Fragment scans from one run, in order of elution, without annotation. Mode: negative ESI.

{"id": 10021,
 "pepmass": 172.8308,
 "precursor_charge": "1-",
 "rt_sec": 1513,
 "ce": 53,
 "data": [[154.9489, 999], [147.8075, 799], [95.2895, 684], [52.8581, 665], [109.3394, 659], [139.3286, 648], [87.9704, 637], [69.2395, 631], [58.7887, 528]]}

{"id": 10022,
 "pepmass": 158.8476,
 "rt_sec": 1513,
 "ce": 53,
 "data": [[158.8469, 999], [58.2831, 759], [54.0096, 601], [51.3579, 584]]}

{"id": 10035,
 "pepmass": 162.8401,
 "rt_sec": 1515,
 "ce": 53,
 "data": [[162.8404, 999], [148.9325, 124], [123.0682, 122], [143.8878, 108]]}

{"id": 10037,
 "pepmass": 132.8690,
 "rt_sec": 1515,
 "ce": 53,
 "data": [[132.8691, 999], [97.3116, 114], [89.4211, 112], [70.8140, 106], [62.6128, 102], [75.7069, 97], [50.3438, 96], [61.9254, 92]]}

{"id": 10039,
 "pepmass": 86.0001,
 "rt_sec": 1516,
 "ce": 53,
 "data": [[86.0001, 999], [52.5689, 183], [59.1477, 176], [52.5495, 163]]}

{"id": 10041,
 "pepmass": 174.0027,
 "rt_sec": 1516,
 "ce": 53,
 "data": [[61.9882, 999], [90.8036, 95], [137.6104, 95], [58.7425, 94], [80.2884, 90], [52.5358, 90], [94.9114, 76]]}

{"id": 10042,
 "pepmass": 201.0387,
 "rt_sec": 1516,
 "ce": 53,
 "data": [[89.0249, 999], [98.6370, 319], [89.3984, 315], [97.1170, 285]]}

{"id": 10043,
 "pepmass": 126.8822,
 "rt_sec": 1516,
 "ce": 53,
 "data": [[82.9466, 999], [77.7126, 282], [78.5722, 246], [91.5234, 241], [81.4972, 238], [58.9150, 229], [50.8963, 217]]}

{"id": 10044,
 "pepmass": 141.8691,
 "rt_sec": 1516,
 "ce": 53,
 "data": [[136.5517, 999], [76.2849, 870], [113.4161, 867], [60.5466, 843], [61.4549, 816], [100.2138, 753], [50.3519, 696]]}

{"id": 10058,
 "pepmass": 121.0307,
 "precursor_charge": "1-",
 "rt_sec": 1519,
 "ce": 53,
 "data": [[121.0310, 999], [93.0350, 124]]}

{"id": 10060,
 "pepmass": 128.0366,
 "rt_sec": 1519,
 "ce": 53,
 "data": [[128.0368, 999], [70.0480, 697], [70.5529, 540]]}

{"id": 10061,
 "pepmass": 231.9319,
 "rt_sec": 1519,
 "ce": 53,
 "data": [[99.9272, 999], [221.2291, 888], [174.9726, 831], [74.0850, 750], [53.0010, 637]]}

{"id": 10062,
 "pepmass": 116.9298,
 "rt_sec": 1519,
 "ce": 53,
 "data": [[99.9269, 999], [116.9299, 307], [102.0584, 204], [75.9457, 190]]}

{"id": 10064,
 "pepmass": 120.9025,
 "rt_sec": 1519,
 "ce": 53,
 "data": [[69.9953, 999], [64.9656, 752]]}

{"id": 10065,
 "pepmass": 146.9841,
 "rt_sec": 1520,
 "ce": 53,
 "data": [[61.9882, 999], [89.0252, 57], [87.9260, 40], [102.9502, 34], [68.0303, 26], [65.0019, 25], [62.0435, 23]]}

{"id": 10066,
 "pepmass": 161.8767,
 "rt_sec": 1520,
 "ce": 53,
 "data": [[99.3215, 999], [78.0103, 930], [160.2645, 883], [66.1914, 839], [70.0777, 802], [51.1290, 788], [63.7841, 735]]}

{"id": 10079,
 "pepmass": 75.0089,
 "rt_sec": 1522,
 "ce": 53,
 "data": [[75.0090, 999]]}

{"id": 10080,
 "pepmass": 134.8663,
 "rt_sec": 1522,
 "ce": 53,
 "data": [[134.8668, 999], [61.5534, 94], [110.3322, 93], [51.5178, 80]]}

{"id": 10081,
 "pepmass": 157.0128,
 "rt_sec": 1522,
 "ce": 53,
 "data": [[89.0251, 999], [62.1301, 144], [88.6703, 135]]}

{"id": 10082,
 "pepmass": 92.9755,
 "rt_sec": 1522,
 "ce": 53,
 "data": [[87.8837, 999], [61.0689, 943], [74.0950, 882], [55.9525, 841]]}

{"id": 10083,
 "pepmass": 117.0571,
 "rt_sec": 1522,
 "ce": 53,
 "data": [[99.9269, 999], [73.0298, 370], [83.5040, 347], [64.1880, 289], [74.4953, 282], [53.0989, 280], [54.7085, 280], [53.6954, 278]]}

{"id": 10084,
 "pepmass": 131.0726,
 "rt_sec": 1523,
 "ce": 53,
 "data": [[99.4421, 999], [131.0721, 910], [54.0609, 739], [52.3719, 724]]}

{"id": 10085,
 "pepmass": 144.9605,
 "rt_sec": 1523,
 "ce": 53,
 "data": [[144.9608, 999], [95.6081, 895], [112.6237, 778], [68.3837, 774], [72.5933, 760], [52.5182, 707], [50.2913, 657], [50.6200, 576]]}

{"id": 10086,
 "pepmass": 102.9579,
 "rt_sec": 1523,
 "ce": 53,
 "data": [[59.0137, 999], [73.0294, 640], [57.0345, 414], [69.9980, 391], [89.0643, 362]]}

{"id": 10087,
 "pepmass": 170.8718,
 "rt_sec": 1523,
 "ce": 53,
 "data": [[88.4889, 999], [139.9168, 881], [72.3103, 853], [65.5522, 779], [54.5126, 741], [50.9965, 663]]}

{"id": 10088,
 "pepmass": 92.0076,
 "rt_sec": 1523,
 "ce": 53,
 "data": [[74.0011, 999], [76.2088, 886], [56.5685, 747]]}

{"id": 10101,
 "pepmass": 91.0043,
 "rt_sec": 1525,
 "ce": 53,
 "data": [[72.0426, 999], [75.0926, 817], [72.4737, 797], [74.1747, 759], [80.5180, 758], [78.4891, 718], [76.2062, 678], [64.3102, 661]]}

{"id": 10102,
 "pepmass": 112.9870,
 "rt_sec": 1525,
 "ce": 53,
 "data": [[68.9958, 999], [90.7265, 32], [78.4942, 31], [65.6248, 30]]}

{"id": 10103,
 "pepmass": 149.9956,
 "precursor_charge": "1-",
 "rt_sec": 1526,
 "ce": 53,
 "data": [[106.0060, 999], [106.1431, 752], [61.0344, 597], [66.0096, 597]]}

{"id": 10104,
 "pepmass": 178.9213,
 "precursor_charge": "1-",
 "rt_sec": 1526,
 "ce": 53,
 "data": [[173.8094, 999], [178.9224, 997], [162.8171, 975], [93.5461, 857], [82.6088, 845], [64.6899, 754]]}

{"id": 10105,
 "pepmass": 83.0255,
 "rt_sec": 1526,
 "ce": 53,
 "data": [[83.0256, 999], [72.2191, 409], [50.6518, 351], [66.6174, 330], [60.2417, 329], [59.0658, 316]]}

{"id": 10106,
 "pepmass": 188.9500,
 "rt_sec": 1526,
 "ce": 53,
 "data": [[144.9610, 999], [106.9852, 612], [96.0768, 574], [156.0302, 564], [94.0977, 551]]}

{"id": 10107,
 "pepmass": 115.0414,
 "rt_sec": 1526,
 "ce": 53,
 "data": [[87.5244, 999], [75.7952, 939]]}

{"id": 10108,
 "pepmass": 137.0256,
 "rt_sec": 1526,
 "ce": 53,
 "data": [[93.0354, 999], [90.9750, 284], [73.8892, 271], [83.0372, 247]]}

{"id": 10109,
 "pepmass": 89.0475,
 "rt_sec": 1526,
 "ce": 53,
 "data": [[71.0139, 999], [87.0094, 762]]}

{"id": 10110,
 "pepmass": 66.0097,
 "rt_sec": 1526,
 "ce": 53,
 "data": [[66.0098, 999], [58.3482, 71], [53.6254, 69], [51.6846, 63], [55.3658, 58]]}

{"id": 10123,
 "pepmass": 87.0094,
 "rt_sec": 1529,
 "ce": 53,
 "data": [[87.0093, 999], [76.6116, 514]]}

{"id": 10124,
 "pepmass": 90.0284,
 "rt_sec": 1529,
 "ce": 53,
 "data": [[90.0285, 999], [72.0173, 65], [75.0551, 57], [50.4394, 56]]}

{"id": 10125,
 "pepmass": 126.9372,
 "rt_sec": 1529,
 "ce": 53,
 "data": [[82.9465, 999], [89.2561, 149], [59.9423, 126]]}

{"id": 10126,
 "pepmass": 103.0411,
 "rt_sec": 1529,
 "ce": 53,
 "data": [[59.0137, 999], [103.0411, 817], [73.0298, 522], [57.0345, 397]]}

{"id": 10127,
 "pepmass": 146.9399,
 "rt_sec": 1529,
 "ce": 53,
 "data": [[61.9883, 999], [89.0253, 51], [102.9500, 50], [55.9738, 35]]}

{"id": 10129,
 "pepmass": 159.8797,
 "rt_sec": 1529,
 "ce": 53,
 "data": [[141.8695, 999], [57.9753, 969], [94.1151, 706], [99.3026, 699], [103.2597, 684], [77.3346, 671], [61.6620, 634], [51.2339, 590], [64.4523, 549]]}

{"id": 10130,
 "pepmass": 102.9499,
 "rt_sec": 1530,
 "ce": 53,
 "data": [[59.0136, 999], [57.0344, 705], [85.0697, 448], [79.0842, 417], [62.9006, 373]]}

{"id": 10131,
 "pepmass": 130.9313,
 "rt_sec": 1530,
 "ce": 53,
 "data": [[85.0666, 999], [101.9133, 866], [99.3488, 864], [126.4258, 772], [73.5218, 727]]}

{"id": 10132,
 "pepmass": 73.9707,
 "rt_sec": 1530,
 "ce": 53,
 "data": [[55.9665, 999]]}

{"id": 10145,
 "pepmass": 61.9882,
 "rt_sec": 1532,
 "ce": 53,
 "data": [[61.9883, 999]]}

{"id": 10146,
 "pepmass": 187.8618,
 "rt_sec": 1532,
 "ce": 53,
 "data": [[61.9883, 999], [141.8695, 428], [159.8796, 392], [56.4022, 248], [91.2772, 240], [67.8764, 213], [66.8211, 201]]}

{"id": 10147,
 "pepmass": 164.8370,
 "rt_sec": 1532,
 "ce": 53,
 "data": [[164.8369, 999], [139.4420, 240], [81.4317, 238], [132.6151, 238], [139.7962, 221], [131.3073, 207], [52.8199, 203], [55.3232, 182]]}

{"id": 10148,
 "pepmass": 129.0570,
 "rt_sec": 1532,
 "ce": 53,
 "data": [[84.9437, 999], [120.5149, 665], [61.2902, 647], [82.4224, 612], [122.7692, 599], [75.2703, 511], [87.6332, 497], [72.7255, 465], [56.4915, 426]]}

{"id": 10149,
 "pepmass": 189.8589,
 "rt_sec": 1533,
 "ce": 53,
 "data": [[143.8662, 999], [61.9882, 662], [161.8772, 473], [73.0173, 211], [88.9975, 211], [64.0350, 204], [77.8794, 202], [57.9081, 199]]}

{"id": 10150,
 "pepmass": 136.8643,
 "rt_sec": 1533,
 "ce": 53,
 "data": [[93.0355, 999], [136.8641, 971], [78.0789, 308], [97.0093, 260]]}

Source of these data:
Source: Rattus norvegicus
Mass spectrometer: Thermo Q Exactive Orbitrap
Material: serum
Health: control (group housed)
Treatment: vehicle (saline)
Time: 3 weeks treatment
Sample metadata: group: Control; chromatography: HILIC; SeQuant ZIC-HILIC (150 x 2.1mm,5um)
Data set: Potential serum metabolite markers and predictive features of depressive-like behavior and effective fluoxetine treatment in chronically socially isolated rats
